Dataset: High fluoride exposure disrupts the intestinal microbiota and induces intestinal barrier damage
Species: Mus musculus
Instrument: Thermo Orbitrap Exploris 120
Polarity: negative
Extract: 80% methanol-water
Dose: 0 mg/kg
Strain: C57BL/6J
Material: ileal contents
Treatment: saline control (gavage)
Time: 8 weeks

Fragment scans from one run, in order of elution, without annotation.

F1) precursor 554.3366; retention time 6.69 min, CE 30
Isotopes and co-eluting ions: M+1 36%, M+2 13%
327.2321; 100 | 283.2424; 53 | 61.9882; 29 | 152.9956; 22 | 229.1959; 11 | 245.0432; 10 | 227.0324; 7 | 537.4287; 7 | 177.1644; 4 | 171.0061; 4

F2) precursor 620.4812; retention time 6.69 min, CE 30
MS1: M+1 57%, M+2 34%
116.9284; 100 | 603.4075; 57 | 335.2955; 56 | 68.9122; 51 | 100.9334; 33 | 195.8997; 27 | 399.0065; 24 | 154.9558; 23

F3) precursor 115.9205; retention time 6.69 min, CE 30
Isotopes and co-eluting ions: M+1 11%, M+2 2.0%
115.9204; 100 | 99.9257; 3

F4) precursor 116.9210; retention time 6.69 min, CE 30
99.9257; 100

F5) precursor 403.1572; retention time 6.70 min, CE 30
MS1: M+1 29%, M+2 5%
99.9256; 100 | 100.9257; 79 | 101.9240; 73 | 100.9336; 68 | 116.9284; 65 | 102.9314; 52 | 117.9285; 50 | 118.9257; 45 | 101.9333; 45 | 387.1492; 43

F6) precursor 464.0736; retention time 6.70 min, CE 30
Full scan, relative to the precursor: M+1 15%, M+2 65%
160.8418; 100 | 464.0736; 79 | 96.9599; 19 | 405.2307; 19 | 406.2311; 10 | 426.3008; 8 | 429.1057; 7 | 427.3045; 6 | 196.0383; 6 | 164.0712; 4

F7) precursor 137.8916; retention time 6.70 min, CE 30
137.8914; 100 | 136.8917; 5

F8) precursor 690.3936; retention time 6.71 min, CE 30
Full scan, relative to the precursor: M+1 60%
386.1545; 100 | 255.2331; 62 | 387.1615; 62 | 654.6010; 61 | 369.1514; 58 | 368.1440; 39 | 303.2326; 25 | 126.9489; 21 | 99.9259; 18 | 116.9283; 14

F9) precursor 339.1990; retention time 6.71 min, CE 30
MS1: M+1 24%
339.1965; 100 | 163.1124; 5 | 271.2278; 1 | 313.6882; 1 | 73.9491; 1

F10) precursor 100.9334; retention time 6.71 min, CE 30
100.9334; 100 | 99.9258; 1

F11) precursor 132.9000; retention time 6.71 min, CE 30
115.9204; 100 | 132.9001; 31 | 100.9334; 23 | 116.9203; 3

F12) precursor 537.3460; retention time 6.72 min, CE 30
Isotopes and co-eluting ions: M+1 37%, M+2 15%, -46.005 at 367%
433.2618; 100 | 434.2632; 4 | 455.3155; 3 | 100.9336; 3

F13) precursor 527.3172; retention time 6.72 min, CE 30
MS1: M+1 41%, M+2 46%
433.2620; 100 | 100.9334; 21 | 198.8638; 10 | 116.9285; 5 | 101.9337; 4 | 434.2636; 3 | 403.1757; 3 | 509.2156; 3 | 200.8594; 2

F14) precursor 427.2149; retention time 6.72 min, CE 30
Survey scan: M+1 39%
100.9334; 100 | 164.0715; 15 | 99.9258; 7 | 347.3665; 3 | 409.3696; 3 | 116.9280; 3 | 91.0552; 3 | 165.0744; 3 | 147.0446; 2 | 98.9389; 2

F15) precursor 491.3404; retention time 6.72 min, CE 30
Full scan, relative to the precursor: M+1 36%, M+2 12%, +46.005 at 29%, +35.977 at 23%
435.2613; 100 | 434.2639; 20 | 436.2623; 4

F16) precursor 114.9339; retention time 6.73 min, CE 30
114.9339; 100 | 99.9257; 11 | 97.9312; 2

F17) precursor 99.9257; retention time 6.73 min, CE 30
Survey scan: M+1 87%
99.9256; 100 | 83.9311; 2

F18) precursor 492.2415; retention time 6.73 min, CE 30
433.2612; 100 | 434.2631; 77 | 435.2612; 2

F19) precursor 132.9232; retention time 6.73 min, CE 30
115.9204; 100 | 132.9230; 42 | 100.9334; 22 | 116.9204; 3

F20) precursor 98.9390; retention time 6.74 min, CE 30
98.9389; 100 | 97.9310; 1

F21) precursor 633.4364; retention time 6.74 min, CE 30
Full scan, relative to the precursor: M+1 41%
559.3963; 100 | 633.4359; 98 | 175.0398; 51 | 541.3856; 38 | 618.4128; 10 | 560.4008; 8 | 100.9335; 4 | 193.0499; 4 | 473.3986; 4 | 144.9226; 3

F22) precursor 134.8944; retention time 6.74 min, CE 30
134.8943; 100 | 134.8677; 2 | 134.9214; 1

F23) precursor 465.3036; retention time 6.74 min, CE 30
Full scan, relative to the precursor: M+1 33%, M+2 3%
465.3027; 100 | 96.9599; 8

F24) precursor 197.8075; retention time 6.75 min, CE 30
197.8075; 100 | 162.8387; 64 | 160.8418; 25

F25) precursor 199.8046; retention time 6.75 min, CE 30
199.8046; 100 | 162.8388; 49 | 164.8358; 41 | 99.9257; 8 | 79.9573; 2

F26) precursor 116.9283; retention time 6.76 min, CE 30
116.9283; 100 | 99.9256; 2

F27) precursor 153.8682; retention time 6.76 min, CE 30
153.8683; 100

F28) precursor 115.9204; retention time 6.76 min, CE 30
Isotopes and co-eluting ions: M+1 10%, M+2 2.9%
115.9204; 100 | 99.9256; 3

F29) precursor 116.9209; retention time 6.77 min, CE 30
99.9256; 100

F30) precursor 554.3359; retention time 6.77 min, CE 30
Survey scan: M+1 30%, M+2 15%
61.9883; 100 | 494.3601; 74 | 327.2317; 54 | 283.2420; 29 | 255.2340; 15 | 267.2330; 14 | 298.2740; 13 | 310.2750; 11 | 152.9955; 10 | 296.2580; 7

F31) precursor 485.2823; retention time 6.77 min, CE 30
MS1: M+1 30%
485.2814; 100 | 382.2502; 11 | 53.9212; 4 | 100.9335; 2 | 116.9283; 2 | 405.2064; 1

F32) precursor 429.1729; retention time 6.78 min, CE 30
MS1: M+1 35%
99.9256; 100 | 116.9284; 75 | 100.9334; 57 | 429.1734; 36 | 393.1534; 16 | 172.9543; 15 | 154.9440; 14 | 84.9389; 12 | 411.1631; 7 | 385.3105; 6

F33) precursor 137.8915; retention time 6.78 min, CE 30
137.8915; 100 | 131.9558; 1

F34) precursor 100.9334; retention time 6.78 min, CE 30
100.9334; 100 | 99.9255; 1

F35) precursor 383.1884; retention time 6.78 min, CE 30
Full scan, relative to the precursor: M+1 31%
383.1885; 100 | 116.9283; 39 | 339.1986; 14 | 100.9335; 10 | 84.9386; 6 | 321.1895; 5 | 337.3470; 4 | 365.1787; 3 | 99.9256; 2 | 177.0924; 1

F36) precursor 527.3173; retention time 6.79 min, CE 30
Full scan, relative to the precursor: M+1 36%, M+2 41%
433.2620; 100 | 100.9334; 6 | 434.2624; 4

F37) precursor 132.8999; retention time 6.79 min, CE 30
115.9204; 100 | 132.9001; 26 | 100.9334; 23 | 116.9205; 3

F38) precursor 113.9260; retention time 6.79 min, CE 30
113.9260; 100 | 97.9312; 3 | 44.9981; 1

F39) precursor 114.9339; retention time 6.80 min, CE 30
114.9338; 100 | 99.9257; 7 | 97.9311; 2

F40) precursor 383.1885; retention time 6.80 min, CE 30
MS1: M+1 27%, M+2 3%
116.9283; 100 | 340.2007; 60 | 117.9284; 51 | 100.9333; 28 | 84.9385; 20 | 322.1902; 20 | 101.9335; 11 | 383.1890; 11 | 366.1803; 11 | 85.9388; 9

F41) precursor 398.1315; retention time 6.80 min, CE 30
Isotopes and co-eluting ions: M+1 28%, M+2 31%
118.8995; 100 | 398.1309; 100 | 362.1541; 85 | 103.9124; 42 | 351.3618; 29 | 135.9021; 22 | 119.9076; 19 | 99.9257; 15 | 352.3649; 7 | 318.1651; 4

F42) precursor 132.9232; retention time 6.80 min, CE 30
115.9204; 100 | 132.9231; 41 | 100.9334; 22 | 116.9202; 3

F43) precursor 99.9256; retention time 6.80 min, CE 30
99.9256; 100 | 83.9311; 2

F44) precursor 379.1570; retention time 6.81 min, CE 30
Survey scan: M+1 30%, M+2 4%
116.9283; 100 | 117.9284; 52 | 99.9256; 48 | 336.1698; 38 | 362.1488; 36 | 100.9334; 35 | 318.1594; 29 | 84.9386; 25 | 100.9256; 22 | 344.1384; 21

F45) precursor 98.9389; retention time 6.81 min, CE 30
98.9389; 100 | 97.9311; 1

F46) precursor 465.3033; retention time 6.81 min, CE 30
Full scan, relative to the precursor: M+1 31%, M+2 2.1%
465.3025; 100 | 96.9600; 7

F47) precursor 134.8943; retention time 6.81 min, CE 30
134.8943; 100 | 117.9176; 1

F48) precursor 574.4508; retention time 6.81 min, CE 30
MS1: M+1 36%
574.4493; 100 | 556.4428; 1 | 223.1333; 1 | 350.2360; 1 | 336.2203; 1 | 555.4396; 1

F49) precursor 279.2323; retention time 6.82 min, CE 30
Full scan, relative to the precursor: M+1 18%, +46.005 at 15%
279.2319; 100 | 279.1678; 1 | 279.3129; 1 | 279.1531; 1 | 279.2958; 1

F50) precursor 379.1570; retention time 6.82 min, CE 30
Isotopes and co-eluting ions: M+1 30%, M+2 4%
117.9284; 100 | 118.9257; 95 | 116.9283; 92 | 363.1487; 72 | 337.1678; 63 | 101.9235; 52 | 319.1586; 50 | 99.9256; 44 | 345.1384; 43 | 100.9252; 42

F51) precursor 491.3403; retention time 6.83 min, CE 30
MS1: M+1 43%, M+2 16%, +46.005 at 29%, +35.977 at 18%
433.2612; 100 | 434.2640; 4

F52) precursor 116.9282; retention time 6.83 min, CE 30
116.9283; 100 | 99.9256; 2

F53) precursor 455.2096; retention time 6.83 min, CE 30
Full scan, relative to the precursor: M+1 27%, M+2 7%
172.9543; 100 | 100.9334; 82 | 154.9438; 80 | 116.9283; 73 | 281.2484; 8 | 71.0137; 7 | 365.1778; 6 | 381.1733; 5 | 110.9542; 5 | 144.9598; 3

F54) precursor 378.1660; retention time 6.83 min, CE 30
116.9282; 100 | 99.9255; 48 | 100.9333; 36 | 335.1674; 26 | 361.1465; 25 | 84.9385; 23 | 317.1570; 22 | 343.1359; 15 | 378.1659; 12 | 114.9338; 8

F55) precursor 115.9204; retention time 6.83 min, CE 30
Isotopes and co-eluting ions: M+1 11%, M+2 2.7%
115.9204; 100 | 99.9256; 4

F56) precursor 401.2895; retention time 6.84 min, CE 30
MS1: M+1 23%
124.0072; 100 | 366.1860; 24 | 75.0088; 22 | 98.9391; 12 | 363.1566; 12 | 120.8960; 12 | 100.9335; 11 | 97.9312; 11 | 285.0081; 10 | 99.9255; 9

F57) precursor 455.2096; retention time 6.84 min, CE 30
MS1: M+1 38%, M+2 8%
172.9544; 100 | 100.9334; 96 | 116.9283; 83 | 154.9438; 80 | 173.9551; 54 | 155.9445; 42 | 101.9335; 36 | 117.9284; 32 | 71.0137; 11 | 366.1798; 8

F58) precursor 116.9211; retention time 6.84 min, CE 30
99.9256; 100

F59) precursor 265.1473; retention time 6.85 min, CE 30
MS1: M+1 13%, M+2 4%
265.1471; 100 | 96.9599; 9

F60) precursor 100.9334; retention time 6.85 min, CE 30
100.9333; 100 | 99.9257; 1
